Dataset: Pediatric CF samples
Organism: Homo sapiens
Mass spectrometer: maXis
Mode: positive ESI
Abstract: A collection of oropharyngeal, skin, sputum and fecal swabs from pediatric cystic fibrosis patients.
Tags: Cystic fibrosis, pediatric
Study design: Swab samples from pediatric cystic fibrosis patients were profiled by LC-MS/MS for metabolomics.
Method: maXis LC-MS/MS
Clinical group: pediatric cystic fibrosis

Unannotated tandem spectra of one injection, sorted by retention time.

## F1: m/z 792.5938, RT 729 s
# ProductMz,I
123.074,1.6
135.116,2.0
167.103,1.6
175.110,2.2
175.126,3.0
203.175,1.6
205.123,1.4
283.263,1.9
310.289,1.4
481.352,1.6
485.362,1.6
505.611,1.5
537.357,1.4
549.416,1.5
601.516,1.9
603.405,1.4
790.575,3.0
792.594,100.0

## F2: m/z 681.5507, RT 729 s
# ProductMz,I
179.103,2.8
207.133,2.6
235.168,3.7
280.261,4.0
281.265,2.6
283.273,3.3
337.103,41.7
338.105,8.7
343.218,3.7
365.134,100.0
366.135,18.4
367.137,4.3
395.256,3.3
397.271,15.9
398.272,3.3
401.227,3.5
679.548,10.3
681.555,23.5

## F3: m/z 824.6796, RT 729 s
# ProductMz,I
93.068,7.3
125.098,9.4
157.140,7.0
177.116,12.4
183.211,10.1
221.139,7.8
239.140,7.3
255.229,100.0
256.230,13.9
275.193,10.7
283.263,29.9
325.125,10.2
439.282,7.9
821.660,9.6
822.225,9.1
822.567,17.7
822.640,15.9
824.685,26.0

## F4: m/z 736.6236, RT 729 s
# ProductMz,I
117.090,11.2
151.109,11.4
157.117,6.5
175.131,11.5
183.211,8.8
201.171,6.8
223.166,7.2
233.177,7.0
255.230,100.0
256.234,21.7
283.258,28.2
427.334,6.1
453.294,13.5
506.340,11.2
733.576,8.6
734.572,9.2
734.647,7.3
736.615,13.5

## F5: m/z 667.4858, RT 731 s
# ProductMz,I
313.199,14.1
331.212,16.7
365.130,14.4
385.222,13.4
389.246,27.6
390.256,12.0
438.288,12.5
447.290,24.7
496.319,16.0
505.327,24.4
506.338,14.3
511.409,31.9
525.351,23.3
563.374,27.4
622.420,13.6
663.551,26.8
664.556,100.0
665.560,69.2

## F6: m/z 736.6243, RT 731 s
# ProductMz,I
175.133,9.8
185.110,5.1
201.163,6.5
206.149,5.4
219.176,5.9
233.176,8.6
255.231,100.0
256.234,17.1
283.261,20.4
297.279,7.0
309.275,5.3
389.254,5.6
447.294,7.6
453.298,5.8
455.317,5.5
602.515,9.0
733.607,6.4
734.611,7.4

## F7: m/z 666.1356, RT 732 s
# ProductMz,I
117.092,14.3
175.133,12.9
186.124,5.0
233.176,10.6
244.168,4.4
273.185,4.5
291.213,5.7
302.705,4.8
389.254,5.8
447.293,16.0
487.316,4.5
496.320,4.7
503.324,5.9
505.338,11.2
511.422,8.6
621.416,11.1
663.553,100.0
664.554,52.0

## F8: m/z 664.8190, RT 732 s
# ProductMz,I
115.075,28.4
117.089,51.3
157.120,50.6
175.132,68.1
233.173,100.0
244.163,42.2
311.292,32.8
365.133,40.8
371.240,42.4
389.251,58.4
409.260,38.8
438.284,44.5
447.289,70.8
467.302,34.0
505.331,60.6
563.371,31.7
621.422,57.4
661.514,29.5

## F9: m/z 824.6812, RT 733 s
# ProductMz,I
117.094,12.4
119.084,13.1
177.109,13.3
183.209,12.2
215.141,9.9
255.230,100.0
256.232,14.5
297.265,11.6
320.225,10.3
409.263,9.8
525.345,10.4
543.330,10.0
765.588,10.9
821.658,16.1
822.579,26.6
822.652,18.6
822.883,14.9
824.687,55.4

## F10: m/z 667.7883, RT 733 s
# ProductMz,I
117.092,23.9
157.123,13.8
175.133,17.6
186.122,20.0
233.174,29.0
325.198,20.8
365.133,22.5
379.748,15.0
380.746,14.7
389.252,29.4
447.292,37.8
448.300,17.0
505.332,30.0
602.502,22.7
621.417,14.7
664.557,61.4
665.558,100.0
667.783,78.6

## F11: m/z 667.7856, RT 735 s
# ProductMz,I
117.091,25.5
175.133,17.8
233.175,21.1
291.218,19.2
329.240,17.9
331.208,20.0
351.223,16.6
365.134,21.7
409.265,22.3
447.293,35.5
467.303,30.9
496.332,21.3
505.330,42.4
563.380,25.7
621.419,40.9
664.553,59.1
665.559,87.9
667.781,100.0

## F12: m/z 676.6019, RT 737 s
# ProductMz,I
133.085,2.1
184.887,2.1
235.165,2.3
259.167,2.1
267.118,3.6
269.231,2.1
283.259,28.0
284.266,4.6
311.285,2.2
337.103,54.7
338.105,3.8
365.089,2.9
365.135,100.0
366.140,11.0
387.234,2.6
389.222,4.9
673.526,3.6
674.505,4.9

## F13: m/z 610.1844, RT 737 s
# ProductMz,I
149.052,10.4
167.056,18.5
221.082,25.8
239.096,46.5
241.096,15.8
281.055,15.0
283.264,10.7
285.012,35.2
299.058,37.7
300.062,32.2
301.180,10.2
309.277,46.6
355.068,100.0
356.070,38.8
357.068,19.4
373.094,14.1
415.029,10.1
418.995,26.1

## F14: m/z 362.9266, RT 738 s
# ProductMz,I
79.057,10.6
105.033,60.7
125.093,7.9
163.077,100.0
243.095,33.9
244.112,6.2
267.121,7.1
295.087,8.2
305.171,5.5
305.214,6.0
320.155,6.3
322.130,6.0

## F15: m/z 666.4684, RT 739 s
# ProductMz,I
117.090,19.6
157.122,9.4
175.131,19.4
176.135,8.6
186.122,9.3
215.145,8.6
233.173,18.4
273.188,13.3
380.243,8.0
389.251,21.0
409.263,8.3
447.288,28.4
467.304,11.2
505.340,25.1
563.377,14.7
621.418,25.2
663.552,100.0
664.552,43.8

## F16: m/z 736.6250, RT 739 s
# ProductMz,I
91.067,3.8
123.118,3.5
175.137,5.1
255.230,100.0
256.235,15.7
283.261,15.2
284.275,4.2
291.217,3.8
297.275,15.8
299.263,5.8
389.247,4.0
453.291,7.3
481.329,6.6
505.332,3.6
602.508,5.0
733.586,6.6
734.551,7.0
736.619,9.3

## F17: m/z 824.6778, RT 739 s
# ProductMz,I
133.090,9.2
165.092,6.4
177.110,8.5
216.922,7.5
226.946,7.0
241.217,10.4
243.227,6.5
255.230,100.0
283.258,7.9
337.096,7.1
414.349,6.9
505.353,7.7
780.583,8.5
803.209,14.5
821.619,18.9
821.666,9.8
822.640,15.9
824.684,21.5

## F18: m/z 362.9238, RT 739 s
# ProductMz,I
90.975,21.2
105.033,100.0
106.034,16.3
126.098,12.8
158.972,11.6
163.073,83.9
164.076,50.6
241.219,6.8
243.094,23.9
271.187,9.0
305.106,7.5
307.217,9.9
360.360,6.8
361.265,8.0

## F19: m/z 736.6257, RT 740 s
# ProductMz,I
107.110,3.2
117.090,4.5
123.117,3.5
173.130,3.5
177.120,3.2
197.128,3.0
255.231,100.0
256.235,14.6
283.261,8.2
284.261,3.9
297.283,3.3
451.284,4.0
453.298,9.7
455.306,5.6
733.563,5.6
733.621,3.7
734.567,3.5
736.630,8.4

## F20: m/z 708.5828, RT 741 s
# ProductMz,I
183.101,4.3
216.918,3.8
279.157,6.2
310.278,4.0
361.236,8.5
362.238,6.4
365.136,100.0
365.191,6.0
366.139,27.5
367.141,5.0
397.378,4.5
507.324,4.0
573.511,4.4
639.494,3.7
705.590,3.5
706.459,3.5
706.578,4.0
708.585,9.6

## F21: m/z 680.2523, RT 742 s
# ProductMz,I
337.104,44.1
338.104,10.3
339.111,3.3
365.134,100.0
366.136,20.7

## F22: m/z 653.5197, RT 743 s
# ProductMz,I
133.103,2.1
177.125,2.1
283.264,3.3
311.200,2.2
337.103,100.0
338.069,2.7
338.107,21.6
339.111,2.3
343.220,3.1
369.238,13.3
651.490,3.3
651.542,5.1
653.524,17.9

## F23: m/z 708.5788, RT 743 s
# ProductMz,I
95.086,4.1
119.081,3.5
151.111,3.4
179.108,4.0
183.100,4.6
226.958,5.8
233.154,3.7
297.176,5.9
343.230,3.9
361.239,11.5
365.135,100.0
366.140,22.6
387.260,4.8
412.417,3.3
496.352,3.3
705.498,3.3
705.576,3.5
708.577,16.6

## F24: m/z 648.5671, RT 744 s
# ProductMz,I
135.116,2.5
255.230,17.5
256.238,3.9
283.263,5.4
297.279,2.1
309.280,2.3
337.103,100.0
338.107,10.5
645.485,2.3

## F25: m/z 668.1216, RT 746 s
# ProductMz,I
117.091,32.0
175.134,29.2
186.122,21.0
215.143,33.4
233.174,28.6
380.240,26.0
389.251,48.0
409.263,23.5
438.287,27.6
438.786,26.2
447.289,41.7
467.306,18.3
505.336,37.9
563.378,37.6
621.420,27.5
665.561,27.8
666.577,19.1
668.121,100.0

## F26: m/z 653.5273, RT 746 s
# ProductMz,I
337.103,100.0
338.106,24.7
343.224,3.4
345.237,2.2
369.240,2.8
370.236,2.1
651.548,4.7
653.530,23.8

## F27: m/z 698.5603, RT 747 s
# ProductMz,I
110.069,10.3
226.956,9.5
261.184,10.4
277.188,9.0
309.272,18.1
383.217,10.1
385.232,9.7
387.252,15.1
413.314,9.9
416.277,14.9
441.293,11.5
560.497,25.1
680.626,10.0
695.520,39.8
695.585,24.2
696.517,10.7
696.574,11.3
698.558,100.0

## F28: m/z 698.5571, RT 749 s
# ProductMz,I
226.949,7.1
277.173,7.0
280.265,8.0
307.252,8.6
309.278,13.0
361.235,9.1
387.255,6.6
403.246,9.1
412.245,11.7
413.281,12.6
560.500,12.0
631.468,6.9
695.498,9.3
695.528,11.6
695.573,23.1
696.529,11.9
696.576,20.1
698.560,100.0

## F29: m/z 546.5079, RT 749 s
# ProductMz,I
151.147,5.8
158.977,5.3
227.201,16.9
251.053,5.1
283.216,5.2
283.263,100.0
284.264,48.2
285.264,9.5
285.817,6.0
317.859,6.7
337.108,11.4
338.111,5.7
417.350,4.7
424.968,5.8
527.379,6.0
529.152,5.0

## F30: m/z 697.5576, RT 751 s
# ProductMz,I
109.102,5.3
158.963,2.8
160.123,3.3
168.191,3.0
193.122,3.6
283.263,3.5
307.259,9.4
385.231,4.2
387.240,4.2
397.265,3.0
413.286,3.6
414.304,2.8
560.503,6.3
694.553,3.4
694.599,3.8
695.527,9.3
695.580,13.8
697.554,100.0

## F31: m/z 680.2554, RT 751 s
# ProductMz,I
337.105,34.1
338.109,8.3
365.134,100.0
366.140,14.6
367.145,2.2

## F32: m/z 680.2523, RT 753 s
# ProductMz,I
283.264,3.0
337.104,47.5
338.104,10.9
365.135,100.0
366.137,23.8
395.259,2.7
495.263,4.2
551.335,3.1
552.331,2.7
677.577,3.4

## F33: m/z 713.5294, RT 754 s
# ProductMz,I
97.062,11.2
135.118,10.8
164.116,10.5
193.122,10.5
203.020,10.3
309.274,18.3
381.134,11.4
401.225,100.0
402.229,36.5
403.238,15.2
413.262,11.4
427.282,12.7
455.317,22.4
709.551,10.4
710.566,13.0
711.133,15.2
711.571,21.0
713.536,49.2

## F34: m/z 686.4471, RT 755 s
# ProductMz,I
110.097,41.0
127.111,43.4
133.088,45.1
157.104,44.1
157.122,60.7
161.127,45.8
264.266,47.6
282.279,100.0
375.215,48.6
387.233,49.0
389.248,45.8
403.240,51.7
445.268,41.3
513.354,41.3
553.357,47.6
604.421,46.5
666.641,49.0
683.560,85.4

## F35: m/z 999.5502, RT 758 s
# ProductMz,I
117.090,2.8
337.103,100.0
338.106,25.3
339.108,4.4
685.439,14.6
686.437,6.8
687.449,3.8
997.701,2.7

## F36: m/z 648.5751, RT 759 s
# ProductMz,I
133.083,4.1
149.059,2.3
195.097,3.8
255.231,85.5
256.235,14.1
283.264,11.0
295.191,3.1
297.278,5.7
307.181,4.9
309.275,3.8
319.189,4.8
337.103,100.0
338.109,16.7
447.290,3.0
467.806,4.1
583.403,2.5
645.506,2.7
648.570,3.0

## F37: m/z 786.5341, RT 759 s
# ProductMz,I
109.049,3.6
124.086,100.0
125.086,6.4
126.068,4.3
145.102,6.1
146.107,6.5
185.112,3.6
191.179,4.2
262.251,10.1
264.262,3.5
280.259,4.3
307.261,11.1
445.232,3.7
505.327,3.6
764.190,6.2
764.857,5.6
783.579,10.5
784.581,6.4

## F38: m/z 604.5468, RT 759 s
# ProductMz,I
101.057,6.6
119.083,6.9
255.230,100.0
255.264,6.7
256.229,12.4
257.243,6.2
275.196,4.9
285.806,5.1
287.227,5.3
297.279,5.0
337.110,8.8
365.131,7.9
377.329,4.8
497.825,5.9
505.329,7.4
520.334,7.3
563.351,6.7
601.531,5.0

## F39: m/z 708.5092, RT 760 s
# ProductMz,I
215.138,5.6
337.103,5.4
365.133,100.0
366.137,18.3
495.265,36.1
496.269,19.5
497.263,6.8
551.328,69.3
552.325,16.1
607.390,59.9
608.392,32.2
609.401,8.8
663.450,47.4
664.454,25.2
665.464,13.0
705.562,13.2
706.465,4.9
706.580,9.8

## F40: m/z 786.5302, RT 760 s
# ProductMz,I
122.098,3.5
124.087,100.0
125.089,6.1
151.118,3.9
184.068,5.1
262.252,4.5
307.259,14.6
386.233,3.1
529.413,3.9
585.444,3.3
586.557,3.4
588.561,3.0
763.884,3.0
782.597,4.4
783.588,6.2
784.216,3.2
784.589,5.4
784.647,5.2

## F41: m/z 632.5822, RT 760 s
# ProductMz,I
89.062,9.8
97.064,8.8
158.967,13.3
195.126,7.8
226.951,16.7
256.229,7.4
283.225,7.2
283.261,100.0
284.267,25.4
309.284,16.6
317.169,8.6
319.184,22.0
334.212,7.4
395.352,8.0
409.264,8.0
564.387,7.3
629.510,16.5
630.486,8.0

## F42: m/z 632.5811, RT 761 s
# ProductMz,I
106.038,8.4
158.965,12.3
226.951,27.7
227.952,7.6
281.241,7.7
283.262,100.0
284.263,18.9
293.174,8.1
299.054,8.7
303.192,8.8
305.190,7.4
309.275,9.6
319.185,47.5
345.241,7.3
347.224,8.9
359.960,7.8
365.154,8.7
395.379,7.2

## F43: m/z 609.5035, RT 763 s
# ProductMz,I
81.070,5.3
144.089,3.2
226.959,6.8
235.138,3.5
267.179,3.0
269.133,3.1
295.151,3.2
295.899,4.9
309.267,3.8
324.201,3.3
337.110,4.2
525.350,3.3
606.507,3.6
607.400,3.0
607.454,4.4
607.516,3.4
607.937,3.8
609.503,100.0

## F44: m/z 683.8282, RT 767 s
# ProductMz,I
117.090,42.5
157.121,32.0
175.133,61.9
233.174,88.7
291.211,34.7
338.104,33.5
365.134,54.6
366.137,100.0
367.137,47.7
505.332,55.3
563.385,32.0
607.384,32.7
608.395,32.6
621.421,39.4
663.450,71.4
664.455,82.8
679.459,33.1
681.539,48.5

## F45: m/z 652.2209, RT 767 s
# ProductMz,I
255.231,8.4
256.236,4.0
283.261,2.5
337.103,100.0
338.106,24.1
339.113,2.8
650.579,2.1

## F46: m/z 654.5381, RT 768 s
# ProductMz,I
109.101,4.0
183.096,4.2
195.100,3.9
243.171,3.4
307.206,6.6
307.259,11.7
317.169,8.5
327.228,4.9
331.231,3.1
337.104,100.0
338.107,48.7
339.107,7.0
343.216,6.9
366.119,3.0
369.232,7.1
651.552,12.4
652.552,13.0
654.536,25.7

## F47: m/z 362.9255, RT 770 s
# ProductMz,I
90.979,7.0
105.034,88.0
106.041,8.6
158.964,12.1
163.076,100.0
163.150,8.3
164.078,20.5
226.949,8.9
240.121,6.3
243.106,6.6
247.028,6.2
319.053,5.6
361.179,13.0
361.275,5.7

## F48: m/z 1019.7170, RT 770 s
# ProductMz,I
117.089,16.3
175.133,23.4
206.141,19.4
322.223,14.3
331.221,18.9
361.255,11.8
447.304,12.5
563.901,15.5
677.450,15.6
795.543,16.8
851.558,16.2
911.612,17.3
1015.765,24.3
1016.212,36.3
1016.739,100.0
1017.236,51.6
1017.755,48.6
1019.725,42.5

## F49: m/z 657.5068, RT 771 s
# ProductMz,I
177.115,9.0
190.128,8.5
195.107,9.1
223.134,9.5
307.267,26.4
309.275,36.5
311.287,11.8
317.172,100.0
318.174,14.0
345.233,12.1
348.230,8.8
361.232,18.7
371.258,9.9
653.526,14.6
654.524,46.6
655.484,18.1
655.529,46.2
657.501,64.7

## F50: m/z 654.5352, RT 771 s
# ProductMz,I
167.106,3.3
183.103,7.4
195.101,5.9
233.153,3.5
295.186,3.9
307.258,8.2
309.276,4.0
317.173,21.9
318.174,4.5
327.192,3.3
337.103,100.0
338.108,24.0
339.110,13.6
343.227,5.5
651.543,10.2
652.460,4.3
652.551,5.0
654.533,24.3

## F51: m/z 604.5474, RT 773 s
# ProductMz,I
95.084,3.3
164.918,3.3
190.167,2.9
217.183,3.0
233.078,3.9
241.216,3.0
255.229,100.0
256.232,11.2
257.238,2.8
261.106,4.3
283.263,13.2
291.187,4.4
293.205,2.8
295.200,13.7
297.279,3.3
336.806,3.2
365.136,7.3
366.131,5.9

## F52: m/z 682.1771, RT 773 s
# ProductMz,I
117.091,17.0
157.119,6.5
175.132,16.9
186.122,9.4
233.173,21.7
291.214,6.9
337.103,42.5
338.104,15.0
365.134,100.0
366.136,31.7
389.245,10.7
447.290,12.8
505.334,9.4
563.367,12.1
621.414,9.3
663.456,9.4
664.456,8.9
679.453,12.4

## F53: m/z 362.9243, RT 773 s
# ProductMz,I
105.033,100.0
106.037,8.4
163.073,28.6
164.079,14.9
209.084,8.3
236.072,5.7
266.167,5.1

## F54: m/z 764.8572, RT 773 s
# ProductMz,I
117.090,83.5
157.122,73.1
175.132,67.3
197.117,46.2
215.147,60.4
233.174,100.0
273.193,47.3
438.288,46.6
438.783,46.5
447.295,61.4
467.311,58.2
496.333,68.1
505.336,59.2
583.391,50.6
621.412,83.1
761.572,45.2
762.619,48.8
764.857,92.0

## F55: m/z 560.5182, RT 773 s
# ProductMz,I
95.083,7.3
125.133,10.5
147.013,8.1
186.989,5.8
187.146,9.9
190.023,8.5
203.173,7.4
226.946,7.0
245.147,19.6
255.229,100.0
256.233,12.6
262.250,7.5
283.259,31.0
440.148,5.5
557.443,7.4

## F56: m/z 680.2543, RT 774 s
# ProductMz,I
117.092,5.6
175.134,4.6
233.172,4.5
337.103,52.0
338.106,7.9
365.133,100.0
366.138,25.9
367.142,4.0
389.254,4.7
395.253,4.5
447.291,6.8
495.264,6.7
505.337,4.2
551.326,6.6
563.372,6.7
607.393,8.8
608.393,4.3
621.423,5.1

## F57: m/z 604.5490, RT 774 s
# ProductMz,I
81.071,4.6
109.067,4.4
113.062,4.6
119.083,5.6
158.964,5.6
159.118,6.0
161.137,12.4
233.025,4.9
255.230,100.0
256.232,28.3
261.148,4.3
283.258,9.6
291.187,12.0
295.200,24.8
297.277,5.3
309.277,5.5
317.212,4.5
365.136,13.6

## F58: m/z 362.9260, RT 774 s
# ProductMz,I
90.977,28.7
105.032,100.0
106.038,22.2
121.099,10.7
158.962,13.9
159.969,8.0
163.074,97.7
164.080,24.4
165.079,6.9
217.948,7.4
243.097,18.2
253.184,5.9
304.160,7.0
320.150,7.0
361.140,6.0

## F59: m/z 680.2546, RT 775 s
# ProductMz,I
117.092,4.7
157.120,3.7
175.136,4.4
233.174,4.6
337.104,36.0
338.106,4.0
365.134,100.0
366.138,19.1
367.141,4.0
389.253,4.4
447.290,11.7
448.293,2.5
505.332,5.6
551.323,6.4
563.379,3.7
564.380,2.5
608.394,2.8
621.423,5.4

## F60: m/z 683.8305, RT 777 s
# ProductMz,I
108.086,27.0
117.090,100.0
157.123,44.7
175.131,92.0
186.123,50.8
215.146,32.5
233.173,72.5
291.216,27.5
338.105,30.4
365.133,46.1
366.138,45.2
389.251,46.8
447.290,68.8
505.329,65.3
563.374,60.6
621.420,53.3
679.461,50.3
681.555,31.0

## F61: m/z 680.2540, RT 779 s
# ProductMz,I
87.044,3.6
117.090,9.7
157.121,5.2
175.132,14.4
233.176,6.2
337.104,42.9
338.108,7.2
365.135,100.0
366.137,13.4
367.140,5.2
367.226,4.5
389.255,4.7
447.294,5.6
448.285,3.0
505.333,8.5
506.338,3.0
563.375,7.0
621.419,10.9

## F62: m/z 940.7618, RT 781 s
# ProductMz,I
151.096,5.2
283.262,100.0
284.268,9.2
285.274,4.8
327.289,11.3
335.189,6.2
335.271,5.3
342.222,4.7
375.211,6.2
389.242,4.6
413.372,14.2
418.296,4.6
519.421,5.8
742.577,6.8
937.686,8.4
937.740,9.2
938.673,8.0
940.760,25.2

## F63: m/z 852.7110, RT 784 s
# ProductMz,I
123.120,7.5
133.100,8.0
283.203,8.0
283.260,100.0
284.262,18.3
399.215,8.0
401.262,7.4
467.806,7.8
565.421,13.0
567.436,20.8
569.445,7.5
647.504,9.6
782.600,8.1
849.623,10.7
849.700,33.0
850.602,7.4
850.702,24.5
852.710,52.1

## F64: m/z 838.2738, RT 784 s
# ProductMz,I
117.092,68.4
175.133,73.8
186.127,28.5
217.157,27.8
233.173,46.0
251.182,27.4
285.207,27.8
291.214,35.4
309.278,31.6
311.290,100.0
389.255,66.0
447.292,30.2
737.493,61.6
834.690,39.7
835.608,40.8
835.707,28.8
836.636,38.4
836.696,52.1

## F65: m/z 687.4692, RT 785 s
# ProductMz,I
117.091,27.5
175.130,44.9
351.224,28.6
380.240,21.2
389.254,31.6
409.265,32.8
438.283,29.1
447.288,70.3
467.306,29.1
467.809,22.1
505.333,43.5
563.378,24.0
617.509,100.0
618.513,26.1
621.413,44.8
679.453,43.7
680.462,26.0
687.467,95.5

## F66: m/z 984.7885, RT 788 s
# ProductMz,I
125.086,14.5
155.067,7.2
161.115,7.3
210.129,8.2
218.923,8.7
279.157,8.3
283.261,100.0
284.261,10.2
315.287,7.3
355.063,7.2
362.927,7.6
371.326,10.3
389.277,7.3
415.329,9.5
669.527,8.3
968.780,7.3
981.718,9.0
984.788,60.6

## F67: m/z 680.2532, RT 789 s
# ProductMz,I
115.074,2.5
117.090,4.4
175.131,4.0
233.172,3.0
337.104,52.4
338.107,9.3
365.135,100.0
366.138,27.1
367.139,4.5
389.250,3.9
447.288,4.0
505.329,3.1
563.378,3.7
621.416,3.1

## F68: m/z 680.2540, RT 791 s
# ProductMz,I
99.077,2.6
175.131,3.8
216.921,3.7
218.921,2.0
233.176,3.3
337.104,50.5
338.106,7.8
365.133,100.0
366.138,27.6
367.140,4.0
447.290,4.6
505.331,2.9
506.339,2.1
563.377,3.5

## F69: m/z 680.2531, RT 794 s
# ProductMz,I
117.093,3.6
157.120,4.3
175.132,3.5
233.173,3.0
291.217,2.4
337.103,46.7
338.107,8.1
339.106,2.8
365.134,100.0
366.140,24.0
367.136,3.1
447.290,2.4
505.327,2.4
621.403,2.3

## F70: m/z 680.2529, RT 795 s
# ProductMz,I
233.172,2.0
337.103,50.3
338.108,6.6
365.134,100.0
366.138,18.8
367.142,3.0

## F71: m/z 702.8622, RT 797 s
# ProductMz,I
90.978,5.2
158.965,12.2
163.075,8.4
183.982,5.2
184.072,5.2
185.080,7.7
226.951,100.0
227.952,7.0
279.262,4.7
284.301,4.6
311.262,5.3
339.292,16.5
340.298,7.1
362.928,11.8
365.135,45.0
420.887,5.5
430.906,14.8
679.448,5.3

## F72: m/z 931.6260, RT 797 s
# ProductMz,I
106.957,6.7
158.964,4.5
226.951,11.9
312.163,5.7
336.260,4.3
337.103,100.0
338.107,30.8
339.107,6.1
339.288,4.8
365.133,5.8
370.882,3.7
572.570,3.8
572.851,3.8
595.972,4.7
614.828,4.5
617.517,3.8
705.567,4.0
799.716,4.3

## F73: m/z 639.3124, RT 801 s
# ProductMz,I
83.086,6.9
142.089,8.5
221.981,7.6
325.193,100.0
326.203,21.7
337.103,55.6
337.145,7.1
338.104,11.9
339.284,13.5
343.203,6.9
365.131,9.8
378.938,6.9
381.104,7.7
494.742,6.8
530.789,7.4
550.739,7.2
572.755,7.8
602.591,10.4

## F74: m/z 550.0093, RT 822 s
# ProductMz,I
115.958,12.7
133.968,7.7
151.979,9.7
233.118,8.9
337.104,100.0
338.109,39.1
356.834,7.8
395.485,9.6
411.927,7.6
441.495,8.0
453.970,10.7
466.225,7.8
471.147,8.5
506.774,11.6
512.207,8.0
517.997,7.5
526.483,9.7
535.978,8.5
